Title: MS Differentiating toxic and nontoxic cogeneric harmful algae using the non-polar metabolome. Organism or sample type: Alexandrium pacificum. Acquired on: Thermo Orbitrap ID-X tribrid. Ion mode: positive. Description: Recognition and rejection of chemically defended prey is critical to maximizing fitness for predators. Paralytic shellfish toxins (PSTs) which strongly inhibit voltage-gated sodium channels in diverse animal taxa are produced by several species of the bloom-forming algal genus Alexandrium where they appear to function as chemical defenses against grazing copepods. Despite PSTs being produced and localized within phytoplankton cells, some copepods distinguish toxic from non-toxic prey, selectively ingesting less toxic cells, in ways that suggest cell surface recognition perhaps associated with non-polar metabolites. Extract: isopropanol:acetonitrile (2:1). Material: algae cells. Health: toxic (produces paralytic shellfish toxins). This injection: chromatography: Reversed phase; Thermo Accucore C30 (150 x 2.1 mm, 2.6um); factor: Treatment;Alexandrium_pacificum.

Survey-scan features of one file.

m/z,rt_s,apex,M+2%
862.750,445,1.9e6,-
868.719,445,9.9e5,24
792.687,445,9.5e5,-
1063.852,445,7.7e5,-
1742.352,445,5.1e5,-
1713.396,445,2.2e6,59
1737.397,445,1.7e6,-
1431.137,445,1.5e6,52
1505.015,445,8.7e5,-
1718.351,445,7.8e5,-
1763.411,446,3.2e6,101
888.766,446,1.5e6,-
810.734,446,1.3e6,-
1768.367,446,1.1e6,83
897.838,446,1.0e6,-
1468.062,446,9.0e5,-
931.750,446,7.9e5,-
932.770,446,7.6e5,-
1687.380,446,6.1e5,-
911.854,446,5.8e5,-
1792.367,446,5.2e5,-
1813.428,446,2.5e6,96
946.786,446,2.3e6,-
1787.412,446,2.1e6,95
173.449,446,1.4e6,-
896.770,446,1.2e6,-
796.739,446,9.9e5,-
1837.429,446,9.8e5,-
1761.397,446,7.9e5,-
1494.077,446,6.9e5,-
1743.356,446,6.7e5,-
1350.372,447,4.2e6,107
912.765,447,2.6e6,-
776.677,447,2.1e6,-
969.774,447,2.0e6,-
782.724,447,1.9e6,27
948.765,447,1.2e6,54
173.448,447,1.2e6,-
996.801,447,1.0e6,-
1818.383,447,6.9e5,109
1038.840,447,6.6e5,-
1811.413,447,5.7e5,-
945.694,448,3.8e6,20
938.781,448,2.7e6,-
972.801,448,2.5e6,-
958.786,448,2.5e6,-
876.708,448,1.5e6,-
1051.852,448,1.4e6,-
988.824,448,1.3e6,-
930.746,448,9.5e5,-
1688.385,448,7.2e5,-
1863.445,448,6.9e5,-
933.774,448,5.7e5,-
1507.158,448,5.2e5,-
1567.038,448,3.2e6,62
866.781,448,2.0e6,-
808.739,448,1.6e6,-
892.796,448,1.3e6,-
1518.078,448,7.4e5,-
822.755,448,7.2e5,-
895.738,448,6.7e5,-
361.222,448,6.5e5,-
1379.382,448,6.4e5,-
982.786,448,6.0e5,-
1018.786,449,3.5e6,27
810.698,449,1.2e6,-
1487.200,449,9.2e5,36
1461.185,449,9.0e5,56
1409.939,449,8.9e5,-
964.796,449,5.2e5,-
898.786,449,3.2e6,12
1544.093,449,2.2e6,54
842.724,449,9.7e5,-
836.713,449,6.8e5,-
1435.168,449,6.0e5,-
786.734,450,2.9e6,-
1430.999,450,2.7e6,60
873.838,450,2.4e6,19
1076.864,450,1.8e6,37
819.648,450,1.5e6,-
809.743,450,9.6e5,-
940.797,450,9.4e5,-
815.547,450,5.6e5,-
848.770,450,5.5e5,-
1571.111,450,5.1e5,-
1062.849,450,2.7e6,39
997.725,450,1.8e6,36
887.854,450,1.7e6,20
970.786,450,1.3e6,-
1592.178,450,1.1e6,-
1020.880,450,1.1e6,-
834.755,450,1.0e6,-
1106.838,450,9.5e5,-
844.719,450,8.8e5,-
1591.175,450,6.9e5,-
734.588,450,6.3e5,-
908.771,451,5.9e5,-
1419.138,451,5.5e5,-
937.870,452,4.1e6,30
976.833,452,3.3e6,-
897.695,452,1.5e6,-
960.859,452,1.1e6,-
1720.368,452,6.1e5,-
887.653,452,5.3e5,-
1765.429,453,3.1e6,71
1716.416,453,1.7e6,-
895.749,453,1.6e6,-
922.786,453,1.6e6,-
1791.442,453,1.5e6,65
973.805,453,1.3e6,-
1796.398,453,6.3e5,-
1820.399,453,5.5e5,-
864.766,453,3.8e6,-
945.764,453,3.6e6,-
890.781,453,3.1e6,-
1815.444,453,2.5e6,81
1444.062,453,2.3e6,50
945.774,453,2.2e6,-
1014.840,453,2.0e6,-
934.843,453,1.2e6,-
1770.384,453,8.2e5,-
937.668,453,6.7e5,-
1470.077,454,2.7e6,39
1424.391,454,2.6e6,-
848.734,454,2.4e6,20
1044.802,454,1.9e6,38
1841.460,454,1.3e6,86
956.761,454,6.8e5,-
818.724,454,3.5e6,19
1694.352,454,9.7e5,83
900.796,454,8.2e5,-
1744.368,454,6.8e5,82
495.441,454,6.3e5,-
1689.397,455,2.7e6,102
1739.413,455,2.1e6,103
980.770,455,1.6e6,-
930.755,455,1.6e6,-
1475.200,455,1.4e6,53
1563.350,455,1.3e6,78
846.755,455,1.2e6,-
1501.215,455,1.0e6,52
1713.397,455,9.9e5,-
918.812,455,7.0e5,-
831.718,455,6.0e5,-
1644.335,455,5.9e5,-
884.770,455,4.1e6,-
904.739,455,3.7e6,22
1613.366,455,2.2e6,71
1663.381,455,2.0e6,83
819.648,455,1.3e6,-
896.770,455,1.2e6,-
1618.321,455,1.0e6,67
1637.365,455,7.0e5,-
1587.351,455,6.0e5,-
1668.336,455,5.3e5,90
839.755,455,5.2e5,-
954.754,456,3.4e6,-
898.786,456,3.3e6,-
868.739,456,3.0e6,-
869.742,456,2.7e6,28
802.692,456,2.7e6,-
898.749,456,2.4e6,-
828.708,456,1.9e6,21
726.661,456,1.1e6,-
173.448,456,9.9e5,-
1108.854,456,9.6e5,42
812.734,456,5.4e5,-
1407.137,457,1.9e6,54
1715.412,457,1.5e6,-
995.789,457,1.4e6,-
1666.399,457,9.7e5,35
752.677,457,7.9e5,-
1721.372,457,6.7e5,-
1376.172,457,5.2e5,-
900.744,457,2.6e6,-
1459.169,457,2.2e6,65
1520.093,457,9.8e5,52
1134.866,457,5.7e5,-
920.771,458,3.6e6,-
837.839,458,1.2e6,-
866.781,458,1.0e6,-
880.738,458,8.8e5,-
1672.177,458,8.2e5,42
736.718,459,3.1e6,18
823.823,459,2.1e6,16
1767.443,459,2.1e6,-
1843.474,459,1.5e6,71
996.801,459,1.2e6,-
1375.168,459,7.6e5,-
1772.398,459,7.1e5,-
933.766,459,5.9e5,-
838.765,459,5.2e5,-
1489.216,459,4.0e6,58
1052.864,459,3.2e6,-
1817.459,459,3.1e6,79
1515.231,459,2.7e6,57
1132.854,459,2.0e6,-
1742.431,459,1.8e6,-
1867.476,459,1.3e6,-
1893.491,459,9.9e5,104
975.732,459,6.3e5,-
1822.415,459,5.4e5,-
1873.435,459,5.2e5,-
984.801,459,5.2e5,-
1455.032,460,2.9e6,38
973.725,460,2.3e6,-
1496.093,460,2.1e6,61
1020.802,460,1.0e6,-
879.727,460,1.1e6,-
812.713,460,7.9e5,-
1120.833,461,2.4e6,32
772.649,461,1.8e6,-
1498.410,461,1.8e6,-
1458.077,461,1.6e6,47
1133.857,461,1.5e6,-
1484.093,461,1.2e6,53
778.692,461,1.1e6,-
931.758,461,9.5e5,-
1747.387,461,5.5e5,-
821.663,461,4.2e6,16
847.679,461,3.3e6,23
874.750,461,9.3e5,-
862.729,461,7.6e5,-
856.731,461,5.1e5,-
845.733,462,2.3e6,-
1572.124,462,1.8e6,73
1641.397,462,1.4e6,-
1615.382,462,1.1e6,80
1647.356,462,9.2e5,-
872.771,462,8.6e5,-
875.854,462,7.3e5,-
846.735,462,7.0e5,-
1667.413,462,1.8e6,71
1459.031,462,1.4e6,53
890.781,462,1.3e6,-
1546.109,462,1.2e6,54
788.750,462,1.0e6,-
1748.396,462,6.1e5,-
1723.388,462,6.0e5,-
1672.368,462,5.4e5,-
896.771,463,3.3e6,-
1743.443,463,2.6e6,53
1717.429,463,2.6e6,-
1693.426,463,1.7e6,53
752.692,463,1.6e6,-
925.805,463,1.2e6,-
965.837,463,1.1e6,-
1774.414,463,8.0e5,-
766.708,463,7.6e5,-
1039.888,463,5.5e5,-
804.708,464,1.6e6,-
1824.430,464,9.6e5,95
665.587,464,5.8e5,-
297.243,464,5.3e5,-
974.817,464,2.9e6,-
1793.458,464,1.6e6,108
825.774,464,1.3e6,-
940.797,464,1.1e6,-
798.718,464,1.0e6,-
682.613,464,9.9e5,-
1583.335,464,8.2e5,-
1901.466,464,5.4e5,-
1028.864,465,3.1e6,20
854.724,465,2.3e6,-
947.779,465,2.1e6,-
623.504,465,1.5e6,-
753.695,465,9.3e5,-
573.488,465,9.0e5,-
1895.506,465,3.5e6,-
1845.490,465,2.7e6,93
948.793,465,2.3e6,-
173.448,465,2.0e6,-
998.798,465,1.3e6,-
960.802,465,8.7e5,-
1591.382,465,8.0e5,-
1010.817,465,7.3e5,-
1009.796,465,6.9e5,-
972.838,465,6.9e5,-
1851.267,465,5.5e5,-
1079.883,466,3.3e6,-
1078.880,466,3.0e6,-
880.739,466,2.0e6,-
1024.833,466,1.7e6,-
975.821,466,1.7e6,-
1691.413,466,1.5e6,-
1022.817,466,1.5e6,-
745.632,466,1.2e6,-
949.726,466,1.0e6,-
956.771,466,1.0e6,-
1110.870,466,8.8e5,-
1162.893,466,8.3e5,-
894.812,466,7.5e5,-
743.687,466,5.6e5,-
824.771,466,2.4e6,-
1945.522,466,2.3e6,97
836.771,466,2.2e6,-
999.741,466,1.4e6,40
1435.158,466,1.2e6,40
959.782,466,1.0e6,-
1643.405,466,1.0e6,-
1874.447,466,8.8e5,106
771.647,466,8.7e5,-
1146.848,466,8.3e5,-
1446.077,466,7.8e5,-
989.700,466,6.2e5,-
1851.450,466,6.1e5,-
986.817,467,8.4e5,-
762.733,467,7.5e5,-
1774.416,467,5.3e5,-
987.821,468,1.2e6,-
672.596,468,9.0e5,-
436.342,468,5.2e5,-
1204.948,468,5.2e5,-
338.342,468,5.1e5,-
1573.430,468,2.1e6,97
820.739,468,1.9e6,25
1694.432,468,1.6e6,-
850.786,468,1.3e6,-
1572.429,468,1.3e6,-
871.758,468,1.1e6,-
1598.024,468,6.5e5,-
847.679,469,3.3e6,21
797.663,469,2.8e6,14
1498.109,469,2.3e6,53
1618.401,469,1.3e6,-
875.701,469,9.0e5,-
1617.397,469,8.2e5,-
1699.387,469,7.4e5,-
1644.412,469,7.3e5,-
1090.880,469,6.9e5,37
1648.368,469,6.4e5,-
1140.829,469,6.0e5,-
848.771,469,5.7e5,-
948.793,469,5.7e5,-
1623.357,469,5.6e5,-
1600.440,469,5.4e5,91
898.786,470,5.7e5,-
478.389,470,4.2e6,-
1160.885,470,2.9e6,-
1046.817,470,9.2e5,33
1163.903,470,7.1e5,-
1165.841,470,6.9e5,-
932.770,471,2.0e6,-
492.405,471,1.9e6,-
909.731,471,8.2e5,-
1141.841,471,6.1e5,51
856.739,471,2.7e6,-
925.726,471,1.7e6,26
974.854,471,1.6e6,-
948.802,471,1.0e6,-
988.869,471,8.4e5,-
1461.184,471,7.3e5,38
916.776,471,6.8e5,-
1586.162,471,6.6e5,-
976.833,471,5.4e5,-
962.875,471,5.2e5,-
990.849,472,3.0e6,-
830.724,472,1.8e6,-
975.741,472,1.7e6,26
1005.868,472,1.1e6,-
1137.889,472,3.8e6,-
906.755,472,3.6e6,-
1040.864,472,3.3e6,22
946.777,472,2.7e6,-
1055.883,472,2.1e6,-
1054.880,472,1.9e6,-
880.718,472,1.8e6,-
881.722,472,1.8e6,-
892.797,472,1.7e6,-
866.781,472,9.2e5,-
1066.880,472,7.3e5,-
1555.263,472,6.3e5,40
1874.526,472,5.2e5,-
849.694,473,3.3e6,-
876.765,473,2.8e6,29
1072.833,473,1.6e6,28
900.802,473,9.5e5,-
848.751,473,9.4e5,-
1822.494,473,7.8e5,-
1619.413,474,4.2e6,63
173.449,474,1.1e6,-
1624.368,474,1.0e6,-
926.781,475,3.8e6,22
1136.885,475,3.8e6,-
1771.475,475,3.6e6,-
922.786,475,3.2e6,-
1700.399,475,2.0e6,55
874.786,475,1.9e6,-
523.472,475,1.9e6,-
950.817,475,1.5e6,-
1188.915,475,1.2e6,-
860.771,475,7.0e5,-
828.744,475,6.9e5,-
1650.383,475,6.1e5,-
549.488,475,6.0e5,-
925.805,475,1.6e6,-
857.743,475,1.4e6,-
1674.384,475,1.4e6,105
1486.109,475,1.3e6,-
1086.869,475,1.3e6,-
